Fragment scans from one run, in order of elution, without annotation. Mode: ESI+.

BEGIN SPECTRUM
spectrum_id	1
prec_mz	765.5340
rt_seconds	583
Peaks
142.0693 [2]
188.1152 [2]
209.1330 [2]
244.1273 [5]
245.0993 [4]
437.1973 [2]
462.2527 [2]
671.3915 [2]
763.3386 [2]
765.5348 [100]
END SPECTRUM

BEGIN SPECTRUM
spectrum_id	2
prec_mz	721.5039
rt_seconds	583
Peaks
133.0871 [2]
177.1088 [3]
183.1483 [2]
229.1539 [2]
351.1393 [1]
437.1942 [4]
587.5588 [2]
719.3046 [2]
719.4302 [1]
721.5065 [100]
END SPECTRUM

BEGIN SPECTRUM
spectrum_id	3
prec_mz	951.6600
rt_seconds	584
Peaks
157.1211 [2]
211.1424 [2]
229.1582 [1]
244.1307 [2]
319.2162 [1]
390.1898 [2]
513.2717 [1]
688.3062 [1]
951.6592 [100]
END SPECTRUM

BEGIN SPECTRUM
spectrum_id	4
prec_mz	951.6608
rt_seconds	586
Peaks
118.0879 [1]
157.1188 [2]
179.0911 [1]
234.0106 [2]
266.2458 [1]
271.1034 [1]
504.1029 [2]
575.1248 [1]
735.3589 [1]
951.6633 [100]
END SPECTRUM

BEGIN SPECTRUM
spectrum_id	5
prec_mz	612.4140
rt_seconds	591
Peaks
117.0894 [5]
133.0828 [5]
175.1318 [12]
176.1312 [5]
177.1050 [7]
233.1750 [8]
331.2068 [5]
609.2846 [6]
610.2762 [7]
612.4125 [100]
END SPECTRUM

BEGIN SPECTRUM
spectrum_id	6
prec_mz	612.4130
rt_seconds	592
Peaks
133.0882 [8]
175.1320 [18]
176.1420 [5]
177.1127 [5]
233.1731 [5]
291.2137 [6]
326.2122 [4]
389.2609 [6]
609.3632 [5]
612.4153 [100]
END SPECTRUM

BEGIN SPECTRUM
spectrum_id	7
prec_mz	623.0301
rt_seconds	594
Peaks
331.9535 [11]
393.9700 [22]
415.9699 [13]
455.9852 [17]
475.9924 [25]
477.9903 [35]
540.0073 [90]
541.0077 [11]
558.0161 [29]
623.0325 [100]
END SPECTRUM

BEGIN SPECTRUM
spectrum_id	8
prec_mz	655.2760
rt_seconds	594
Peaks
147.0763 [2]
199.0337 [2]
241.1346 [2]
243.0839 [2]
244.1285 [4]
245.1121 [2]
596.2632 [5]
652.2647 [2]
652.4196 [2]
655.2765 [100]
END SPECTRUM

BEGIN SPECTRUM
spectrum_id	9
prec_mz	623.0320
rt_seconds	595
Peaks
393.9685 [25]
413.9776 [16]
415.9726 [12]
455.9904 [23]
475.9946 [27]
477.9877 [41]
540.0045 [100]
541.0058 [13]
558.0169 [38]
623.0324 [86]
END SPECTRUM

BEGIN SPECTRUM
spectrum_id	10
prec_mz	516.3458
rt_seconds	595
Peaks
186.1099 [8]
254.1104 [7]
308.1127 [7]
323.0938 [7]
416.1835 [10]
429.2817 [9]
457.3568 [7]
487.3284 [7]
514.3098 [7]
516.3461 [100]
END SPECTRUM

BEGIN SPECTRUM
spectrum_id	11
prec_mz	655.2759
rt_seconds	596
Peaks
199.1110 [2]
213.1594 [1]
244.1295 [4]
251.1023 [2]
265.1081 [2]
596.2573 [5]
641.4948 [2]
653.2683 [3]
653.3666 [2]
655.2758 [100]
END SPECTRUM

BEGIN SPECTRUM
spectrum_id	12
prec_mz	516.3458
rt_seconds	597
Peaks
157.1198 [11]
210.0547 [4]
212.0875 [3]
353.2191 [4]
371.2393 [3]
386.1711 [3]
473.2570 [3]
505.3492 [3]
513.2832 [3]
516.3442 [100]
END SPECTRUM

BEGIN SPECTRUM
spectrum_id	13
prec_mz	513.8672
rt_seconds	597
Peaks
157.1239 [100]
209.0787 [33]
229.1534 [36]
245.1123 [28]
256.2615 [77]
283.2652 [60]
313.2014 [36]
324.1046 [29]
371.2364 [52]
511.2210 [57]
END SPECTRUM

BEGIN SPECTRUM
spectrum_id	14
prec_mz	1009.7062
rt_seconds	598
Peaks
157.1182 [2]
187.0936 [2]
236.0492 [2]
421.1739 [2]
522.1276 [2]
639.3254 [2]
1009.7039 [100]
END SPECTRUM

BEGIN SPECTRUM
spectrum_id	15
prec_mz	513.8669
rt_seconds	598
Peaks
149.0237 [30]
157.1226 [100]
234.0109 [33]
256.2599 [35]
283.2597 [45]
295.1872 [39]
371.2467 [31]
487.3191 [39]
511.2308 [41]
512.2749 [32]
END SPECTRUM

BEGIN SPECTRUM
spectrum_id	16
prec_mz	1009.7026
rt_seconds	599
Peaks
157.1239 [3]
158.1187 [2]
282.0361 [2]
409.2469 [2]
487.3435 [2]
572.0237 [2]
699.1594 [2]
1006.4801 [2]
1009.7027 [100]
END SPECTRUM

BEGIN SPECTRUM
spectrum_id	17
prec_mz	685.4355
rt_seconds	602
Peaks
195.1190 [3]
213.1247 [3]
215.1406 [3]
237.1360 [3]
266.1881 [4]
310.1665 [3]
386.1868 [3]
409.2437 [7]
537.2279 [3]
685.4359 [100]
END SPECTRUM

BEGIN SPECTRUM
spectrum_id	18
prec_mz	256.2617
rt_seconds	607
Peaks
102.0953 [5]
116.1081 [6]
154.0872 [5]
155.0706 [5]
172.0833 [4]
186.1885 [9]
210.1177 [5]
212.1252 [19]
212.2379 [5]
256.2605 [100]
END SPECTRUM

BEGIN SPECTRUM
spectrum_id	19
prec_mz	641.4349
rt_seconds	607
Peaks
117.0903 [7]
175.1337 [8]
194.0920 [7]
357.1732 [7]
437.1974 [10]
447.2835 [7]
587.5439 [19]
638.1890 [9]
639.2915 [8]
641.4342 [100]
END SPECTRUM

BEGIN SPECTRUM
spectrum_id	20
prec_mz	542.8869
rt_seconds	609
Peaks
157.1205 [71]
215.1607 [13]
256.2695 [38]
283.2661 [25]
284.2951 [21]
285.2923 [17]
311.2985 [26]
312.2950 [17]
429.2790 [15]
540.5343 [100]
END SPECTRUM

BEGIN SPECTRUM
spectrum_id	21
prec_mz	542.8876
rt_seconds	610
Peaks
157.1233 [100]
206.1358 [15]
215.1651 [45]
256.2637 [22]
311.2948 [32]
331.2072 [15]
371.2367 [20]
429.2776 [29]
499.2625 [21]
540.5344 [70]
END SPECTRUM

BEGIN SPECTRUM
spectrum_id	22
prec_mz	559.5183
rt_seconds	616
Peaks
112.0778 [9]
159.1164 [4]
162.0883 [5]
183.0740 [5]
275.0755 [4]
283.0431 [4]
286.0866 [4]
412.1786 [4]
499.2315 [4]
559.5149 [100]
END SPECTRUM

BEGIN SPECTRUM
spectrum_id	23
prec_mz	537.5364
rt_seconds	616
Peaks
256.2566 [5]
281.2938 [16]
282.2781 [100]
283.2810 [27]
284.2827 [4]
299.3050 [15]
309.1055 [3]
311.2901 [4]
365.1625 [3]
371.2332 [4]
END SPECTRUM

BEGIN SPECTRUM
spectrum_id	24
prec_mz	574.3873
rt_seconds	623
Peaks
115.0801 [2]
157.1236 [10]
158.1243 [4]
215.1621 [4]
371.2372 [2]
377.1736 [2]
429.2669 [2]
437.1840 [2]
563.3805 [2]
574.3866 [100]
END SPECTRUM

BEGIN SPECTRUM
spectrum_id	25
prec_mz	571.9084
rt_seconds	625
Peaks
115.0739 [12]
157.1211 [100]
158.1248 [14]
215.1614 [28]
233.1756 [19]
353.2248 [18]
371.2411 [34]
429.2848 [27]
487.3188 [14]
570.2341 [15]
END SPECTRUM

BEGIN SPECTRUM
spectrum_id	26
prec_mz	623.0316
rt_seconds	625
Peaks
289.9411 [13]
331.9524 [14]
393.9713 [16]
413.9771 [14]
455.9901 [22]
475.9908 [28]
477.9904 [39]
540.0051 [100]
558.0156 [26]
623.0314 [97]
END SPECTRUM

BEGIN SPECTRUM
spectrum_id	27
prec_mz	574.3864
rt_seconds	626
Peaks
115.0725 [1]
157.1230 [3]
215.1624 [1]
371.2404 [1]
429.2794 [1]
487.3181 [1]
553.3611 [1]
553.8696 [1]
574.3871 [100]
END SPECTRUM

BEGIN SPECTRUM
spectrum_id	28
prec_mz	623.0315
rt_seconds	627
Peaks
331.9535 [12]
393.9682 [25]
413.9768 [14]
415.9727 [18]
455.9861 [17]
475.9938 [23]
477.9894 [39]
540.0057 [100]
558.0180 [24]
623.0324 [79]
END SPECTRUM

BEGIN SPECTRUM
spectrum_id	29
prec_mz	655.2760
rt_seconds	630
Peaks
216.1514 [2]
244.1261 [6]
313.0377 [2]
320.1715 [2]
430.0752 [2]
539.2554 [2]
596.2397 [3]
653.2497 [2]
653.3412 [2]
655.2755 [100]
END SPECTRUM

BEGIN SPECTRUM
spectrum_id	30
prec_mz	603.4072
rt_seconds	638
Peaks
115.0808 [6]
117.0923 [4]
157.1234 [15]
192.9913 [4]
206.1345 [4]
215.1464 [5]
215.1665 [5]
371.2394 [5]
601.5316 [14]
603.4111 [100]
END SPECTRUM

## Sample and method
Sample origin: Cutibacterium acnes
Acquired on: maXis
Study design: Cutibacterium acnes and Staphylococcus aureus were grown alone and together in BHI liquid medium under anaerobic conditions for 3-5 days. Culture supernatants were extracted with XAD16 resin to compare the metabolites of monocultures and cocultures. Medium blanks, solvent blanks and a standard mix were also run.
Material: culture supernatant XAD16 extract
Setting: anaerobic culture
Method: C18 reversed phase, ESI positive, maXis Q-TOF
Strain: KPA171202
Treatment: monoculture
Medium: BHI liquid medium
Project: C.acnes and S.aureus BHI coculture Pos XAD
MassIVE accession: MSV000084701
